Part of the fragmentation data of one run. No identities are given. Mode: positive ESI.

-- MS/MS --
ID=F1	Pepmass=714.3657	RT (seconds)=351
mz height
244.130 999
714.365 270
245.133 136
147.077 130
70.065 89
229.155 48
712.420 48
211.146 44
337.225 43
227.104 41
183.150 37
365.220 36
86.096 35
284.163 27
656.328 26
130.050 24
261.124 21

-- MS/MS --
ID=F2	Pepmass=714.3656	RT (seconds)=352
mz height
244.130 999
714.366 259
147.076 137
245.133 127
70.065 103
183.150 57
229.154 57
712.420 51
227.104 49
365.219 46
337.227 38
211.145 37
86.096 36
130.050 25
357.216 23
233.129 22
261.126 21
246.136 21

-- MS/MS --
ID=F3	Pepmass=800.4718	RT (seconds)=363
mz height
800.470 999
244.130 824
229.156 542
362.184 322
572.323 152
249.099 127
439.293 123
245.133 121
459.237 118
211.145 101
70.065 90
544.326 73
183.150 67
363.186 67
230.160 64
147.077 61
215.139 52
440.254 49
326.209 48
475.269 45
213.124 44
334.191 38

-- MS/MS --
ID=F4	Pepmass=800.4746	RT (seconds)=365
mz height
800.471 999
244.130 963
229.155 466
362.183 341
439.294 144
245.132 140
211.144 126
572.322 123
249.099 110
440.252 82
459.236 80
475.269 76
147.077 71
183.150 69
363.186 64
215.140 64
544.326 55
70.065 53
230.158 53
573.322 42
326.207 38
227.104 37
360.193 35
169.133 29

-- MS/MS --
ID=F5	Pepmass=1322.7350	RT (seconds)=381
mz height
1322.738 999
827.431 293
496.315 137
828.435 128
583.326 64
397.245 62
1078.629 50
497.319 37
829.437 27
1079.635 27
455.267 24
950.573 22
593.368 21
584.331 17
926.499 16
298.177 15
468.320 14
478.303 13
395.265 13
342.182 12
398.247 10

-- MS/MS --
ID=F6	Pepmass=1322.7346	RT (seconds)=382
mz height
1322.740 999
827.432 301
496.315 125
828.435 121
583.326 60
397.247 58
1078.634 50
497.319 34
1079.634 29
829.438 27
455.268 22
593.368 22
950.576 19
584.332 18
926.503 17
298.178 16
468.319 15
395.267 12

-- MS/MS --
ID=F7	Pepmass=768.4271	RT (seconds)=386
mz height
244.130 999
768.426 411
360.191 339
245.129 204
230.114 202
70.065 199
215.139 130
229.155 128
233.128 98
261.122 89

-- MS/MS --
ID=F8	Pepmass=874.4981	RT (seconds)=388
mz height
360.192 999
874.492 400
361.195 219
263.140 170
356.194 51
245.113 38
243.108 33
70.065 32

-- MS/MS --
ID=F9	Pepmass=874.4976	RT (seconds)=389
mz height
360.192 999
874.494 367
361.196 193
263.140 169
356.193 58
70.065 35
459.262 32
362.200 29
233.127 25
197.129 24

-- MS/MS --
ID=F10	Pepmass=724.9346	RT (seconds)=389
mz height
724.933 999
211.144 204
229.155 201
183.149 201
110.071 127
70.065 100
213.123 90
453.246 90
340.162 88
326.209 81
116.070 81
86.096 55

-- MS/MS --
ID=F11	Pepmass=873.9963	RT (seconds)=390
mz height
360.192 999
873.992 287
361.196 199
263.140 172
356.194 58
459.260 32
70.065 26
362.198 26
264.143 26
243.110 25
197.129 25

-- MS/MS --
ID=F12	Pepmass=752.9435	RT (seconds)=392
mz height
360.192 999
263.139 303
326.208 206
752.941 199
361.195 191
215.139 172
70.065 126
750.444 116
229.155 109
751.442 93
750.946 83
264.141 61
211.144 44
327.210 41
195.112 38
183.149 37
230.114 35
308.198 35
86.096 33
72.081 32
169.134 29
459.260 28
233.129 28
230.157 25
234.131 24

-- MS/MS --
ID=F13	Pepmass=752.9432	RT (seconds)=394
mz height
360.192 999
263.140 297
361.195 217
752.942 113
70.065 54
264.143 46
459.261 36
362.199 28
326.209 27
211.145 25
72.081 25
308.198 24
195.114 23
197.129 21

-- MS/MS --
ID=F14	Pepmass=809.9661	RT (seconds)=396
mz height
360.192 999
361.195 212
809.963 207
263.139 204
459.262 42
200.139 38
264.142 33
229.156 31
195.112 30
215.139 30
362.201 29
70.065 28
326.209 24
197.129 22

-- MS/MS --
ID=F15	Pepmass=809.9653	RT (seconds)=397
mz height
360.192 999
263.140 220
361.195 210
809.963 185
459.263 39
264.142 32
362.199 31
70.065 29
200.139 27
308.199 23

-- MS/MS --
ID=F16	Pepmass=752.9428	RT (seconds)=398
mz height
360.192 999
263.139 245
361.195 224
752.943 117
459.261 47
70.065 46
264.143 39
362.199 29
638.353 23
211.145 20

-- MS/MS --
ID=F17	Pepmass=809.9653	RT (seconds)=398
mz height
360.192 999
361.196 215
263.140 209
809.964 149
459.260 44
200.140 37
264.143 33
362.198 29
70.065 26
638.352 22

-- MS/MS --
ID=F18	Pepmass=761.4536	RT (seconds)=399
mz height
360.193 999
263.139 264
753.444 207
752.942 189
361.196 168
70.065 120
183.150 107
229.155 103
215.139 100
753.944 89
211.145 85
707.392 83
126.055 53
264.143 39
459.260 38
86.097 38
72.080 36
707.896 36
308.198 35
195.113 29
197.128 28
754.449 25

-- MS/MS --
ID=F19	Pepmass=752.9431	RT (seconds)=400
mz height
360.192 999
263.139 239
361.195 224
752.944 125
459.261 49
70.065 47
264.143 39
362.198 29
638.353 25
72.081 23
751.437 22
211.145 20

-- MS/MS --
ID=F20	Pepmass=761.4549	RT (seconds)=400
mz height
360.193 999
263.140 262
753.444 214
361.196 213
752.942 190
70.065 113
211.145 105
183.150 102
753.947 95
229.155 84
707.391 84
126.056 39
215.140 36
195.114 32
308.198 32
707.897 30
86.097 29
264.142 28
72.081 28
169.134 24

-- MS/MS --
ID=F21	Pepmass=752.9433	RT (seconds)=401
mz height
360.192 999
263.140 244
361.196 225
752.944 132
459.260 50
70.065 47
264.143 39
362.198 29
638.353 26
751.438 24
72.081 23

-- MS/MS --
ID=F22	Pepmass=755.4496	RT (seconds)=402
mz height
360.192 999
361.195 242
263.139 233
752.944 110
753.445 101
753.947 78
459.261 50
264.143 40
70.065 40
362.198 36
638.353 20

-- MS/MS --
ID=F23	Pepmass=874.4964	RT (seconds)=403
mz height
360.193 999
874.494 366
361.197 241
263.140 188
70.065 54
356.195 38
264.144 33
459.262 32

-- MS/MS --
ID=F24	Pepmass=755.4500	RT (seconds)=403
mz height
360.192 999
361.195 244
263.140 228
752.944 110
753.445 102
753.947 81
459.261 49
70.065 41
264.143 40
362.198 38
638.353 21

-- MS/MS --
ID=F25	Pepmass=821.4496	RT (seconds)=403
mz height
360.193 999
707.390 342
263.141 303
707.893 256
200.141 249
337.225 248
361.196 235
793.427 227
457.210 196
365.221 174
244.130 173
429.216 167
229.154 128
185.092 111
70.065 103

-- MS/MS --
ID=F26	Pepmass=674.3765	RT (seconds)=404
mz height
674.377 999
70.065 160
183.150 147
116.071 146
211.146 141
261.125 127
233.129 119
120.082 105
229.156 90
136.076 89
217.136 88
110.072 80
86.096 57
245.128 54
326.209 51

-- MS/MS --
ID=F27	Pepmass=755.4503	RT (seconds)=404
mz height
360.193 999
361.196 237
263.140 229
752.945 111
753.446 105
753.948 79
459.261 50
70.065 41
264.143 39
362.198 38
638.354 21

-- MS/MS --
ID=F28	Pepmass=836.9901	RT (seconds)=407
mz height
360.194 999
836.990 242
361.196 213
263.140 192
821.421 76
674.373 57
70.066 56
72.081 42
229.155 42

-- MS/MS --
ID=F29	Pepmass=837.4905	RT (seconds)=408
mz height
360.193 999
837.492 244
263.140 215
361.197 212
674.377 90
821.422 62
674.880 55
70.065 50

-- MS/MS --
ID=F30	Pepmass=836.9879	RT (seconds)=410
mz height
360.194 999
836.991 274
263.141 207
361.197 202
821.420 83
674.376 65
264.142 60
459.262 46
674.881 40
70.065 37
230.114 35

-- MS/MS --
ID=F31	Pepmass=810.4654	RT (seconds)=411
mz height
360.193 999
361.197 200
263.140 192
810.466 153
459.262 32
362.199 31
264.144 26
70.065 25
200.140 22

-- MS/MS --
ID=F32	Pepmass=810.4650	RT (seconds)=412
mz height
360.193 999
263.140 213
361.196 208
810.465 161
459.262 36
264.143 31
200.141 30
70.065 29
362.200 27

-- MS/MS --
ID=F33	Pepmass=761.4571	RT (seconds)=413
mz height
360.194 999
263.141 278
361.197 218
753.446 188
752.944 174
707.395 98
183.150 94
753.946 94
211.145 92
70.065 90
229.156 54
264.143 49
126.055 38
72.081 38
707.896 38
754.447 36
321.157 36
459.263 34
86.097 30
308.199 29
362.200 26
515.280 25
195.114 23
197.129 23

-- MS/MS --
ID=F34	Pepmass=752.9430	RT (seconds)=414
mz height
360.193 999
263.140 246
361.196 223
752.945 128
459.261 48
70.065 46
264.144 38
362.199 29
638.355 25
72.081 23
751.439 22

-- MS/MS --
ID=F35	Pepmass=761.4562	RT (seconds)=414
mz height
360.194 999
263.140 282
753.445 215
752.942 200
361.197 197
707.393 114
753.945 114
183.150 109
211.145 103
70.065 91
229.157 51
321.158 49
126.055 44
264.144 34
86.097 34
195.115 34
707.894 33
754.452 32
459.262 29
72.081 28
362.201 26
382.176 25
308.197 25
98.060 20

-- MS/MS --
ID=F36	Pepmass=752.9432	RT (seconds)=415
mz height
360.193 999
263.140 252
361.196 226
752.945 122
459.262 48
70.065 46
264.143 38
362.199 30
638.354 25
72.081 25
751.439 22

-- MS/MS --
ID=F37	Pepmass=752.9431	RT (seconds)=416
mz height
360.193 999
263.140 251
361.196 225
752.944 117
70.065 47
459.262 46
264.143 39
362.199 28
638.354 24
72.081 24
751.439 21

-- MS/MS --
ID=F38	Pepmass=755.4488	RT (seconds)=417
mz height
360.193 999
361.196 241
263.140 232
752.945 102
753.446 92
753.947 71
459.262 45
264.143 41
70.065 41
362.199 39

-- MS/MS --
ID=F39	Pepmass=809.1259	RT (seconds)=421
mz height
360.194 999
245.114 492
809.125 293
263.140 245
361.196 209
70.065 89
230.114 54
583.323 52
342.182 48
246.117 47
566.330 42
459.262 42
169.134 40
101.071 39
799.472 38
197.129 35
72.081 33
308.197 30
195.112 30
296.199 29

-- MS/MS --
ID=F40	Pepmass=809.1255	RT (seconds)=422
mz height
360.193 999
245.114 678
809.124 317
263.140 255
361.196 157
70.065 125
246.117 83
583.326 69
230.114 58
566.332 58
197.129 56
455.267 51
229.155 48
799.972 46
342.181 43
296.198 42
86.097 42
799.469 42
264.143 39
72.081 38
101.071 37
120.082 35
211.146 33
126.055 33
638.350 29
200.140 29
84.044 27

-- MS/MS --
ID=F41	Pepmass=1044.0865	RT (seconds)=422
mz height
245.114 999
1044.085 969
827.431 149
583.327 128
246.117 115
828.432 70
373.174 59
360.194 56
355.163 50
584.326 44
342.183 39
455.265 38
70.065 26
356.146 24
472.291 23

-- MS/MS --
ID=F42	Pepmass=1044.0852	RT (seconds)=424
mz height
245.114 999
1044.084 918
827.431 169
246.117 115
583.324 111
828.434 71
342.182 62
360.193 51
373.172 49
455.268 44
355.162 42
584.328 41
356.147 35
148.060 23

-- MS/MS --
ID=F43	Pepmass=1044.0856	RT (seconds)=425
mz height
245.113 999
1044.083 996
827.429 158
246.116 118
583.326 108
828.431 74
360.191 60
342.181 56
355.160 51
373.172 50
455.264 43
584.329 40
356.147 33
148.060 27
70.065 24

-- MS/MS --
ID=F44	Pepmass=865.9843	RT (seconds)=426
mz height
360.192 999
865.979 236
361.196 195
263.140 173
70.065 42
264.143 34
362.199 34
308.198 28
197.128 27
339.167 25
72.081 22

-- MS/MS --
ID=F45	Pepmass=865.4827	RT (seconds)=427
mz height
360.192 999
865.475 242
361.195 223
263.139 187
70.065 40
459.260 39
86.097 31
264.143 31
197.128 28
245.114 28
308.197 25

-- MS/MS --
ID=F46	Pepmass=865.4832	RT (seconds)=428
mz height
360.192 999
865.480 216
361.196 201
263.139 156
70.065 35
459.260 33
264.142 32
245.114 29
280.201 26
308.197 26
362.198 22
72.081 21

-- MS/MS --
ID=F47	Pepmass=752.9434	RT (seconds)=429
mz height
360.193 999
263.140 324
361.196 220
752.942 134
70.065 64
264.143 52
459.261 36
362.199 30
72.081 26
195.113 26
211.145 23
126.055 21
197.129 20
308.198 20

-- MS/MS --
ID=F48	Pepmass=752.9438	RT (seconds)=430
mz height
360.192 999
263.139 337
361.194 207
752.940 134
70.065 77
264.142 54
459.261 33
72.080 33
362.198 28
195.113 28
197.128 25
211.145 24
126.055 23
308.197 21
229.154 20

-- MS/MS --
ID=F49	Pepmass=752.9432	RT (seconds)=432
mz height
360.192 999
263.138 283
361.194 210
752.939 175
70.065 66
264.142 47
459.260 38
229.154 35
211.144 32
72.080 24
308.196 24
126.055 24
362.198 23
751.432 22
197.127 21
195.112 20

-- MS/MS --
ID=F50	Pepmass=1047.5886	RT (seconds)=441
mz height
1047.589 999
344.182 306
1036.597 223
1037.099 149
1036.097 133
345.186 66
211.145 60
1037.603 58
990.545 50
991.048 48
1038.100 39
227.103 36
183.150 34
360.192 31
991.549 31
926.496 27
245.114 26

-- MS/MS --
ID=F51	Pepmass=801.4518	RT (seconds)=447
mz height
360.193 999
263.140 249
361.196 218
801.455 170
696.902 119
696.402 106
70.065 79
691.397 51
697.400 48
229.156 44

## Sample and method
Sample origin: Burkholderia
Instrument: impact
Medium: LB
Strain: Burkholderia cenocepacia K56-2
Extract: solid-phase extraction
Time: 24 h
Project: Burkholderia trimethoprim LB
MassIVE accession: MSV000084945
